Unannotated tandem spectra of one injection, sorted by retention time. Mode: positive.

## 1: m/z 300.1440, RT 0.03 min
105.9394 ... 9%
106.9931 ... 5%
139.0575 ... 5%
140.1263 ... 14%
254.2076 ... 9%
257.1543 ... 6%
263.7769 ... 7%
265.1447 ... 10%
282.1612 ... 77%
283.0398 ... 100%

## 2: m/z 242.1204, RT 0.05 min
112.8918 ... 9%
123.1596 ... 6%
182.0644 ... 49%
184.2222 ... 9%
196.1155 ... 21%
197.1356 ... 6%
201.0053 ... 20%
206.1468 ... 13%
224.0752 ... 100%
225.1454 ... 33%

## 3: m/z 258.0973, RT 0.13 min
98.9298 ... 99%
152.9209 ... 16%
175.1656 ... 9%
212.2642 ... 12%
222.2831 ... 17%
223.2107 ... 10%
224.2083 ... 10%
240.2423 ... 62%
241.1825 ... 100%
242.0124 ... 10%

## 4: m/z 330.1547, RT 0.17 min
145.0613 ... 8%
186.0605 ... 31%
207.0723 ... 100%
256.1488 ... 12%
271.0429 ... 7%
272.1346 ... 9%
295.3680 ... 9%
303.8482 ... 9%
312.1768 ... 17%
313.1880 ... 13%

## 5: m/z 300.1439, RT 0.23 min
106.1059 ... 10%
110.9892 ... 9%
128.0345 ... 9%
182.8361 ... 12%
229.8708 ... 8%
234.1685 ... 19%
258.0885 ... 12%
265.0113 ... 12%
282.2484 ... 100%
283.0020 ... 93%

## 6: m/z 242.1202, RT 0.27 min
122.0868 ... 10%
124.1379 ... 8%
182.0569 ... 70%
183.8557 ... 13%
200.1096 ... 8%
201.1101 ... 19%
210.2070 ... 10%
214.1525 ... 21%
224.2269 ... 100%
225.0619 ... 29%

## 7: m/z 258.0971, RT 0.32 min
98.9454 ... 96%
137.0545 ... 14%
154.0396 ... 16%
166.0921 ... 8%
182.0989 ... 16%
201.1314 ... 10%
216.8856 ... 18%
223.2573 ... 11%
240.1147 ... 62%
241.1681 ... 100%

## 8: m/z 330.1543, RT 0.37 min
168.9987 ... 7%
185.9599 ... 38%
207.0947 ... 100%
244.9524 ... 10%
254.0565 ... 7%
255.1084 ... 8%
272.1961 ... 29%
284.2304 ... 9%
312.0175 ... 10%
313.1456 ... 42%

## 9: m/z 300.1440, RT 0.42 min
114.0218 ... 8%
168.0237 ... 17%
176.9612 ... 10%
212.1801 ... 8%
218.1725 ... 10%
227.2377 ... 11%
240.2298 ... 15%
265.2335 ... 11%
282.2427 ... 74%
283.2323 ... 100%

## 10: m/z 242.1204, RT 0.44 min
168.0853 ... 11%
182.0160 ... 86%
196.1174 ... 12%
199.2101 ... 11%
200.1770 ... 24%
200.9887 ... 25%
206.1319 ... 30%
207.0187 ... 14%
224.0555 ... 100%
225.1845 ... 83%

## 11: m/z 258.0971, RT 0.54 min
98.8702 ... 69%
111.0798 ... 12%
121.1502 ... 27%
168.9411 ... 11%
186.0464 ... 9%
216.8708 ... 40%
222.9892 ... 11%
230.0301 ... 9%
239.9842 ... 79%
241.0672 ... 100%

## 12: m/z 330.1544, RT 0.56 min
145.0211 ... 7%
185.9602 ... 36%
207.0612 ... 100%
258.1632 ... 6%
269.3047 ... 6%
269.9839 ... 6%
272.1855 ... 27%
285.1874 ... 5%
312.1098 ... 14%
313.1528 ... 34%

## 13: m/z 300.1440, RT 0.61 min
106.1288 ... 6%
156.1421 ... 8%
237.2086 ... 13%
241.9287 ... 9%
257.2816 ... 7%
258.0582 ... 6%
265.1915 ... 8%
280.0089 ... 7%
282.3388 ... 81%
283.2680 ... 100%

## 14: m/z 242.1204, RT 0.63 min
156.8330 ... 9%
169.0096 ... 15%
179.0846 ... 14%
182.1263 ... 57%
197.1671 ... 9%
200.9513 ... 28%
210.2460 ... 9%
214.2658 ... 9%
224.1822 ... 100%
225.2032 ... 53%

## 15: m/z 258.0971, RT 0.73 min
99.0034 ... 100%
136.1317 ... 13%
158.1002 ... 19%
185.0414 ... 21%
193.9912 ... 12%
213.0276 ... 39%
216.9501 ... 17%
223.1155 ... 20%
239.9568 ... 90%
241.1256 ... 83%

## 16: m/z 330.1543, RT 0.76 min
145.0530 ... 6%
186.0812 ... 33%
207.0676 ... 100%
233.0220 ... 5%
245.0462 ... 5%
255.0922 ... 5%
258.1287 ... 5%
272.1764 ... 4%
312.1458 ... 24%
313.2194 ... 26%

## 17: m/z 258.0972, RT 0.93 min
98.9650 ... 54%
132.9810 ... 13%
182.1003 ... 13%
185.1265 ... 8%
197.1647 ... 15%
216.2003 ... 13%
226.2849 ... 7%
234.9075 ... 11%
240.2162 ... 97%
241.2944 ... 100%

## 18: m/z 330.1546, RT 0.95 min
145.0830 ... 9%
168.9689 ... 11%
186.0369 ... 31%
186.8924 ... 9%
207.0582 ... 100%
271.1022 ... 7%
272.0734 ... 21%
295.2203 ... 7%
312.2027 ... 50%
313.1345 ... 33%

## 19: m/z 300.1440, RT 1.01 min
124.0607 ... 9%
138.0960 ... 9%
147.0217 ... 15%
165.0507 ... 16%
168.0816 ... 13%
173.0942 ... 10%
225.2328 ... 10%
272.2093 ... 10%
282.0988 ... 100%
283.0955 ... 86%

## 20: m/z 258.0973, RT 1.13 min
98.9848 ... 40%
143.8949 ... 10%
181.0418 ... 10%
215.0449 ... 15%
217.0552 ... 18%
218.1572 ... 23%
223.2380 ... 12%
240.2538 ... 59%
241.1482 ... 100%
249.9962 ... 12%

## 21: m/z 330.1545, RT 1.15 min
73.0488 ... 10%
185.9764 ... 35%
207.0995 ... 100%
268.1762 ... 8%
271.1220 ... 8%
272.1958 ... 12%
284.1332 ... 8%
295.0647 ... 15%
312.0806 ... 24%
313.0995 ... 35%

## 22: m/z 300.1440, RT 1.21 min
98.0384 ... 19%
153.0227 ... 9%
168.1449 ... 16%
230.1985 ... 8%
240.0246 ... 10%
240.9058 ... 13%
246.2139 ... 8%
254.2112 ... 13%
272.2876 ... 13%
283.1648 ... 100%

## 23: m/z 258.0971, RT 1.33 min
98.9857 ... 100%
121.0242 ... 8%
181.2063 ... 13%
183.1391 ... 10%
202.2264 ... 18%
209.2364 ... 9%
216.8834 ... 13%
229.8735 ... 12%
237.2019 ... 43%
241.2536 ... 81%

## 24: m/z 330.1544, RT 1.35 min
145.1231 ... 12%
186.0200 ... 16%
207.1570 ... 83%
256.1128 ... 10%
258.1631 ... 7%
272.3109 ... 7%
295.2274 ... 8%
312.3368 ... 16%
313.1057 ... 25%
330.1497 ... 100%

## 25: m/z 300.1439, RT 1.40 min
164.8742 ... 12%
168.0688 ... 10%
183.0563 ... 10%
241.0783 ... 11%
254.0983 ... 14%
255.2601 ... 8%
264.3333 ... 20%
265.1760 ... 8%
282.1071 ... 79%
283.1436 ... 100%

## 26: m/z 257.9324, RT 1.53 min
98.9615 ... 14%
104.1066 ... 10%
111.1294 ... 15%
129.0156 ... 14%
131.1056 ... 9%
181.1342 ... 10%
213.1032 ... 8%
214.2569 ... 8%
239.1463 ... 29%
241.2938 ... 100%

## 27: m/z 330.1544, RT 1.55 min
144.8997 ... 6%
186.1464 ... 39%
207.1165 ... 100%
255.3188 ... 6%
270.1778 ... 11%
272.2188 ... 16%
277.1992 ... 7%
295.1801 ... 6%
312.1607 ... 23%
313.1720 ... 35%

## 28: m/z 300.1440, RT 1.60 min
106.0163 ... 13%
168.1615 ... 17%
174.1439 ... 7%
200.0956 ... 6%
226.0640 ... 11%
237.0662 ... 7%
240.0133 ... 8%
258.0832 ... 25%
282.1286 ... 52%
283.0052 ... 100%

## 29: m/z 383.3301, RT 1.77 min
107.0859 ... 5%
134.9968 ... 4%
157.1137 ... 4%
163.2072 ... 6%
266.8743 ... 4%
284.8736 ... 35%
323.0596 ... 7%
355.4190 ... 5%
365.0305 ... 100%
366.1404 ... 8%

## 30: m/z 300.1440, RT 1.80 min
209.2535 ... 3%
212.2587 ... 4%
215.9218 ... 3%
240.2042 ... 9%
240.9929 ... 4%
268.2368 ... 3%
270.0514 ... 2%
282.1626 ... 19%
283.1865 ... 20%
300.1428 ... 100%

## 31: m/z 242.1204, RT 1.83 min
100.0013 ... 11%
138.1058 ... 17%
154.8797 ... 17%
157.0461 ... 23%
180.1899 ... 16%
182.0419 ... 42%
198.1570 ... 9%
200.1107 ... 15%
224.1694 ... 100%
225.1615 ... 74%

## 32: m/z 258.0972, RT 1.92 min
99.0704 ... 71%
103.0087 ... 17%
176.1233 ... 24%
181.0807 ... 45%
186.1071 ... 14%
197.1907 ... 14%
198.1721 ... 45%
223.2475 ... 14%
230.0948 ... 28%
241.2165 ... 100%

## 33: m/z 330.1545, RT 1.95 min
186.1260 ... 25%
206.1024 ... 7%
207.1844 ... 100%
254.0987 ... 7%
255.1875 ... 8%
270.1996 ... 11%
272.2590 ... 36%
277.2690 ... 6%
312.1623 ... 17%
313.1199 ... 46%

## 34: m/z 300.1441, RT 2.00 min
106.0828 ... 16%
184.0828 ... 8%
198.8744 ... 11%
238.2463 ... 10%
250.1796 ... 10%
254.2949 ... 14%
255.1310 ... 16%
264.0602 ... 11%
282.2662 ... 64%
283.1643 ... 100%

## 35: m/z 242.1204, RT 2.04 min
106.1208 ... 23%
114.1271 ... 22%
156.0958 ... 17%
182.2230 ... 49%
200.0846 ... 25%
201.0256 ... 27%
214.1819 ... 22%
218.9998 ... 19%
224.0421 ... 100%
225.2549 ... 85%

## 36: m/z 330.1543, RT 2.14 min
126.9749 ... 5%
186.0551 ... 32%
207.0544 ... 100%
269.1612 ... 5%
272.2115 ... 17%
284.1614 ... 9%
295.2018 ... 6%
312.2698 ... 23%
313.1869 ... 36%

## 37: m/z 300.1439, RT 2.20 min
106.1180 ... 10%
168.1460 ... 9%
209.9469 ... 7%
254.1817 ... 8%
258.0936 ... 16%
264.3199 ... 7%
265.0786 ... 23%
282.1380 ... 92%
283.1283 ... 100%
285.0273 ... 8%

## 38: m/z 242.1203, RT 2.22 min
106.0535 ... 22%
164.8002 ... 18%
182.1377 ... 53%
184.1770 ... 13%
196.2061 ... 15%
206.1457 ... 15%
207.2500 ... 14%
210.0598 ... 11%
224.1660 ... 100%
225.1895 ... 54%

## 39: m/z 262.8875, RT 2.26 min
123.1104 ... 8%
159.1339 ... 6%
163.1439 ... 8%
164.8398 ... 49%
167.1165 ... 6%
205.0020 ... 12%
207.1583 ... 8%
221.0329 ... 6%
231.1099 ... 8%
245.1021 ... 100%

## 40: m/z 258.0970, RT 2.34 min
78.9063 ... 13%
86.0794 ... 12%
98.9523 ... 66%
104.1216 ... 27%
113.0661 ... 10%
198.1854 ... 29%
213.0600 ... 14%
216.8751 ... 34%
223.2776 ... 15%
241.1222 ... 100%

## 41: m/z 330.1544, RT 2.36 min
186.0948 ... 13%
207.0900 ... 100%
252.9445 ... 8%
256.1008 ... 9%
267.0620 ... 8%
270.2969 ... 11%
295.2123 ... 11%
302.0015 ... 8%
312.2407 ... 21%
313.2254 ... 48%

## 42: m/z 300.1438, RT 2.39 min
123.1187 ... 4%
167.9112 ... 13%
199.0575 ... 6%
240.1889 ... 5%
241.0755 ... 7%
256.2930 ... 5%
265.1123 ... 9%
268.0474 ... 6%
282.1860 ... 46%
283.1499 ... 100%

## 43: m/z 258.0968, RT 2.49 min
139.0760 ... 10%
171.1219 ... 10%
186.0955 ... 26%
212.9587 ... 9%
214.1588 ... 15%
216.9931 ... 10%
222.1891 ... 13%
226.0168 ... 9%
240.1842 ... 85%
241.1106 ... 100%

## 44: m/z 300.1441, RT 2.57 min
164.7930 ... 7%
271.1878 ... 6%
282.2778 ... 28%
283.1776 ... 100%

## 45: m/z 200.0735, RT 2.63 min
121.9879 ... 23%
140.0353 ... 9%
141.1210 ... 6%
155.0575 ... 6%
158.1898 ... 11%
162.8942 ... 10%
164.1068 ... 13%
167.9721 ... 17%
182.0237 ... 100%
183.1039 ... 51%

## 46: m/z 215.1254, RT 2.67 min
93.0952 ... 13%
119.1089 ... 14%
127.1087 ... 15%
133.1474 ... 45%
147.0977 ... 12%
155.1841 ... 15%
179.0817 ... 13%
181.1620 ... 18%
187.1793 ... 43%
197.1029 ... 100%

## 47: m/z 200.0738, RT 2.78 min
97.0553 ... 10%
106.0801 ... 5%
154.1807 ... 11%
155.0512 ... 11%
158.1642 ... 5%
158.9404 ... 6%
165.1697 ... 11%
182.0486 ... 100%
182.9500 ... 11%

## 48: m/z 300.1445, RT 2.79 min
97.1021 ... 15%
135.1330 ... 16%
164.9466 ... 80%
169.0730 ... 13%
176.1580 ... 19%
240.1179 ... 34%
242.2383 ... 9%
245.0160 ... 25%
283.1209 ... 100%
285.7841 ... 9%

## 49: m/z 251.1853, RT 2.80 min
117.0907 ... 53%
128.9535 ... 100%
144.9279 ... 8%
175.1312 ... 5%
193.0837 ... 10%
233.1144 ... 6%

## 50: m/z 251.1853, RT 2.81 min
59.0861 ... 34%
101.0409 ... 4%
117.0057 ... 100%
135.0153 ... 14%
175.0338 ... 69%
193.1013 ... 18%
233.1244 ... 27%

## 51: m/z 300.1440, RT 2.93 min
184.1110 ... 5%
202.1699 ... 5%
206.1916 ... 4%
240.0705 ... 10%
252.2823 ... 8%
254.2826 ... 9%
265.2250 ... 9%
272.2019 ... 8%
282.2541 ... 46%
283.1551 ... 100%

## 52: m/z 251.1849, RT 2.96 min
117.1079 ... 100%
135.0291 ... 11%
175.0827 ... 57%
193.1259 ... 25%
205.1458 ... 4%
209.0920 ... 9%
233.1926 ... 40%

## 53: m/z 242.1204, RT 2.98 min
156.1884 ... 9%
162.8929 ... 7%
169.1595 ... 8%
180.1999 ... 7%
181.8618 ... 75%
182.9950 ... 18%
183.8464 ... 7%
214.1234 ... 16%
224.2370 ... 100%
225.1297 ... 47%

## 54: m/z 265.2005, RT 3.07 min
117.0907 ... 100%
131.1062 ... 15%
149.1165 ... 15%
165.1129 ... 7%
175.1330 ... 18%
198.9055 ... 12%
205.0014 ... 12%
206.1396 ... 40%
207.1236 ... 40%
247.1669 ... 6%

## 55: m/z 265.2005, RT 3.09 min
59.0573 ... 33%
73.0861 ... 9%
117.0121 ... 100%
130.9732 ... 14%
149.0287 ... 25%
175.0855 ... 82%
206.1353 ... 21%
207.1581 ... 19%
233.1123 ... 15%
247.1795 ... 8%

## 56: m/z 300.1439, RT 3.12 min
70.9316 ... 2%
90.0972 ... 4%
164.9308 ... 3%
225.2422 ... 3%
258.1303 ... 5%
264.9242 ... 2%
282.2122 ... 19%
283.1262 ... 39%
300.1423 ... 100%

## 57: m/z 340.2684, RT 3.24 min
102.0554 ... 20%
171.0501 ... 20%
204.8781 ... 19%
204.9399 ... 23%
215.8419 ... 18%
231.7526 ... 17%
241.2053 ... 17%
266.8831 ... 18%
298.8965 ... 100%
322.8206 ... 23%

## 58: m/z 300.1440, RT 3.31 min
164.9593 ... 3%
188.1249 ... 3%
226.1841 ... 3%
241.0482 ... 3%
256.2612 ... 3%
258.0731 ... 5%
259.1100 ... 2%
282.2879 ... 20%
283.1437 ... 35%
300.1483 ... 100%

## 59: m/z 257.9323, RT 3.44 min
113.0786 ... 15%
173.0095 ... 29%
191.2183 ... 20%
212.0055 ... 20%
213.2309 ... 20%
216.8072 ... 64%
223.1041 ... 14%
239.2789 ... 42%
240.3014 ... 100%
241.1298 ... 79%

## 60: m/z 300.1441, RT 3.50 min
168.0034 ... 12%
201.1481 ... 7%
241.1481 ... 6%
254.2729 ... 11%
258.2238 ... 22%
258.9440 ... 10%
265.2066 ... 31%
281.1586 ... 7%
282.2336 ... 68%
283.1759 ... 100%

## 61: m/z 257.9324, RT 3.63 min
103.0910 ... 14%
106.0143 ... 20%
109.0721 ... 13%
131.0928 ... 19%
134.9410 ... 14%
213.1958 ... 36%
216.9301 ... 25%
238.9866 ... 58%
240.2761 ... 100%
241.1348 ... 96%

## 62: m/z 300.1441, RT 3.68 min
98.1339 ... 11%
200.0265 ... 11%
210.2052 ... 8%
216.1567 ... 8%
223.1954 ... 9%
225.1125 ... 8%
241.0699 ... 12%
254.2163 ... 22%
282.2468 ... 84%
283.2769 ... 100%

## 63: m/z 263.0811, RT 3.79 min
104.9596 ... 5%
151.1152 ... 6%
164.8199 ... 35%
175.1044 ... 5%
204.8644 ... 7%
217.1845 ... 7%
221.0909 ... 7%
244.9385 ... 100%
246.0723 ... 5%
263.0775 ... 25%

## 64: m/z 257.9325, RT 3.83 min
98.1010 ... 23%
99.0155 ... 53%
109.0094 ... 32%
160.1718 ... 20%
176.1360 ... 21%
181.0868 ... 27%
199.2479 ... 21%
216.9207 ... 39%
240.2478 ... 45%
241.1389 ... 100%

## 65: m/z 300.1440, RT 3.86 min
162.1759 ... 11%
165.0068 ... 10%
168.2039 ... 9%
200.2008 ... 10%
222.1516 ... 7%
241.2413 ... 10%
256.1682 ... 10%
272.3077 ... 7%
282.3141 ... 52%
283.2314 ... 100%

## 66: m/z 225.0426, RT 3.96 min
166.9570 ... 16%
209.0286 ... 100%
211.0080 ... 16%

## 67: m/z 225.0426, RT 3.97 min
165.0059 ... 6%
183.0680 ... 8%
207.0587 ... 20%
207.9802 ... 5%
208.9603 ... 100%
210.9756 ... 19%

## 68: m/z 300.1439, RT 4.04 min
114.0320 ... 11%
124.0386 ... 8%
140.1874 ... 12%
167.8190 ... 14%
175.9634 ... 9%
204.1918 ... 8%
241.1219 ... 12%
282.2298 ... 63%
283.0914 ... 100%
284.3060 ... 8%

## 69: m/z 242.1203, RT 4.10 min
152.1412 ... 32%
154.0071 ... 15%
167.1624 ... 19%
182.2058 ... 14%
183.1001 ... 33%
184.9791 ... 10%
200.1875 ... 32%
218.9302 ... 10%
224.2003 ... 100%
225.1647 ... 53%

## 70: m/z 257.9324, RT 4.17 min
98.8948 ... 21%
136.1191 ... 19%
136.9837 ... 13%
181.1206 ... 9%
187.0765 ... 20%
215.1589 ... 19%
217.0299 ... 26%
225.1518 ... 22%
240.2931 ... 26%
241.2081 ... 100%

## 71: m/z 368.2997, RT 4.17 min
117.0906 ... 25%
164.9295 ... 100%
167.1922 ... 14%
175.1298 ... 14%
186.9128 ... 14%
266.8769 ... 71%
300.8525 ... 26%
327.0792 ... 37%
340.0306 ... 15%

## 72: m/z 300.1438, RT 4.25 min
225.1841 ... 9%
237.1178 ... 10%
240.0326 ... 25%
241.0065 ... 18%
254.1321 ... 40%
255.3223 ... 14%
258.2294 ... 11%
265.1519 ... 15%
282.2360 ... 77%
283.2184 ... 100%

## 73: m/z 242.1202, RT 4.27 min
140.0075 ... 12%
141.0603 ... 14%
165.1050 ... 10%
168.9748 ... 13%
183.9947 ... 17%
200.0419 ... 18%
210.1020 ... 26%
214.1442 ... 15%
224.0335 ... 100%
225.1038 ... 53%

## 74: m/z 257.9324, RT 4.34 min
149.1225 ... 15%
158.0421 ... 15%
181.9091 ... 11%
197.2023 ... 16%
198.1674 ... 19%
199.0093 ... 26%
202.0161 ... 19%
216.9977 ... 25%
240.0640 ... 86%
241.0961 ... 100%

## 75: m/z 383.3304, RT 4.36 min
123.0588 ... 6%
157.0254 ... 9%
247.1212 ... 9%
253.2725 ... 12%
285.0271 ... 28%
322.9346 ... 22%
325.2572 ... 6%
337.0410 ... 7%
365.1573 ... 100%
366.2771 ... 13%

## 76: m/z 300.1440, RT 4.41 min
137.1455 ... 10%
154.0038 ... 12%
155.0643 ... 14%
168.0017 ... 18%
198.1375 ... 10%
242.0928 ... 18%
254.2080 ... 28%
281.1403 ... 14%
282.2628 ... 99%
283.1620 ... 100%

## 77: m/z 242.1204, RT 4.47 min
123.8600 ... 19%
138.0985 ... 28%
154.1650 ... 18%
165.1423 ... 34%
181.1100 ... 43%
198.0163 ... 34%
206.2018 ... 70%
207.0479 ... 25%
224.2441 ... 68%
225.0626 ... 100%

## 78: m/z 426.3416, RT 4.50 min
101.0956 ... 5%
115.0754 ... 5%
117.0908 ... 71%
159.1378 ... 7%
175.1328 ... 27%
226.8858 ... 8%
233.1743 ... 8%
306.8516 ... 15%
328.8337 ... 100%

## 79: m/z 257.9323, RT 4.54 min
126.0238 ... 8%
137.1708 ... 8%
179.0900 ... 9%
183.1905 ... 18%
198.9356 ... 9%
211.0659 ... 44%
215.1046 ... 26%
216.9499 ... 39%
240.1787 ... 65%
241.0365 ... 100%

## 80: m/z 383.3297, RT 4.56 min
109.0858 ... 6%
157.0222 ... 10%
239.2307 ... 8%
247.2417 ... 8%
284.9458 ... 18%
299.2849 ... 6%
323.0061 ... 12%
347.2085 ... 6%
365.1510 ... 100%
366.1308 ... 19%

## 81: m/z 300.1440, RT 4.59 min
114.1051 ... 7%
164.9634 ... 27%
168.1671 ... 8%
241.0240 ... 10%
254.2621 ... 28%
258.2378 ... 33%
262.9433 ... 7%
282.2438 ... 71%
283.1078 ... 100%
291.1734 ... 20%

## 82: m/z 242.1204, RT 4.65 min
145.1687 ... 7%
182.0458 ... 37%
199.8505 ... 8%
200.9596 ... 17%
206.1205 ... 22%
213.1268 ... 12%
214.1329 ... 10%
223.1777 ... 26%
224.1277 ... 100%
225.1542 ... 35%

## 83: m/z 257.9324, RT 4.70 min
99.0644 ... 9%
101.0046 ... 14%
138.0894 ... 8%
169.0960 ... 13%
175.1431 ... 7%
184.1601 ... 10%
211.9203 ... 14%
213.2502 ... 22%
217.0205 ... 13%
241.2774 ... 100%

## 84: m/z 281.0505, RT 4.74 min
123.0614 ... 20%
137.0940 ... 14%
151.0733 ... 12%
206.1454 ... 49%
207.1519 ... 71%
221.1266 ... 26%
235.1665 ... 23%
245.1402 ... 60%
253.0985 ... 14%
263.2192 ... 100%

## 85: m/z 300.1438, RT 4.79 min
127.0984 ... 19%
240.1526 ... 28%
241.0316 ... 35%
242.0117 ... 26%
244.9897 ... 27%
254.3066 ... 48%
265.1628 ... 22%
266.2384 ... 26%
283.1085 ... 100%
283.7416 ... 18%

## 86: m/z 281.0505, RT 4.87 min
139.0754 ... 7%
204.8076 ... 12%
205.9796 ... 29%
207.0878 ... 35%
221.2262 ... 8%
235.2421 ... 14%
239.2529 ... 10%
245.0809 ... 16%
263.2709 ... 100%
264.1138 ... 7%

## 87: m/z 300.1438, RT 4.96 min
122.1481 ... 8%
239.1885 ... 8%
240.2224 ... 14%
240.9207 ... 8%
244.2325 ... 15%
254.2815 ... 10%
268.2949 ... 8%
282.0751 ... 68%
283.2725 ... 100%
284.0658 ... 83%

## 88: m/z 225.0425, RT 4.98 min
166.9573 ... 8%
209.0286 ... 100%
211.0077 ... 16%

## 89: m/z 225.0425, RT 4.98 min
207.1427 ... 12%
208.9738 ... 100%
210.9793 ... 19%

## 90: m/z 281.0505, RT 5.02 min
138.9758 ... 18%
151.0205 ... 14%
206.1529 ... 25%
207.1629 ... 41%
221.1598 ... 18%
223.2186 ... 18%
245.2567 ... 35%
253.1696 ... 25%
263.2435 ... 100%
267.0320 ... 15%

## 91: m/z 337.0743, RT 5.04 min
165.1862 ... 6%
249.2064 ... 10%
263.3267 ... 8%
277.2082 ... 17%
278.3336 ... 7%
279.3362 ... 7%
291.2133 ... 11%
295.3234 ... 8%
301.3135 ... 18%
319.1785 ... 100%

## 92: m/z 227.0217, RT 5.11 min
113.0822 ... 9%
163.1242 ... 9%
167.0847 ... 13%
169.0487 ... 100%
181.1104 ... 22%
191.0797 ... 33%
209.0927 ... 89%
210.1959 ... 36%
211.0711 ... 73%
213.0910 ... 10%

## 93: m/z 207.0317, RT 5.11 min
124.0862 ... 3%
148.0867 ... 2%
165.1133 ... 52%
166.0973 ... 8%
192.9800 ... 9%
193.9802 ... 4%
207.0321 ... 100%

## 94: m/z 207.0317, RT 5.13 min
137.1440 ... 4%
149.0777 ... 4%
161.1327 ... 6%
165.1060 ... 33%
166.0624 ... 11%
189.0602 ... 25%
192.9695 ... 100%
194.0088 ... 6%

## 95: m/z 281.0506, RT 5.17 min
127.1079 ... 9%
150.1134 ... 11%
185.1586 ... 8%
195.0858 ... 9%
206.1017 ... 20%
207.0292 ... 42%
245.0728 ... 19%
263.0948 ... 100%
265.1543 ... 11%
266.9219 ... 18%

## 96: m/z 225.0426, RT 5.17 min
209.0287 ... 100%
211.0081 ... 20%

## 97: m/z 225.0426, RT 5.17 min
208.9887 ... 100%
210.9211 ... 19%

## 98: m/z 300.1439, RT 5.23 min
240.1405 ... 100%
241.0307 ... 6%
283.1146 ... 9%
285.0638 ... 14%

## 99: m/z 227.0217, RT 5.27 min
115.1504 ... 9%
143.0520 ... 10%
186.0580 ... 14%
211.0252 ... 100%
215.0322 ... 12%

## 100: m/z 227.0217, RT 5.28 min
151.0772 ... 5%
167.1104 ... 17%
167.9868 ... 8%
169.1052 ... 58%
177.1643 ... 5%
191.1881 ... 16%
208.9792 ... 59%
211.0585 ... 100%
212.0099 ... 14%
212.7881 ... 20%

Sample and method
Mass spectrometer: LTQ Velos ETD
Study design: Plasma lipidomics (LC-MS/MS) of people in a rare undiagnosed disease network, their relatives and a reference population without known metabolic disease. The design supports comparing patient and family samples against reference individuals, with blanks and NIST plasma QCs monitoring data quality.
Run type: blank
Method: LC-MS/MS lipidomics positive mode
Title: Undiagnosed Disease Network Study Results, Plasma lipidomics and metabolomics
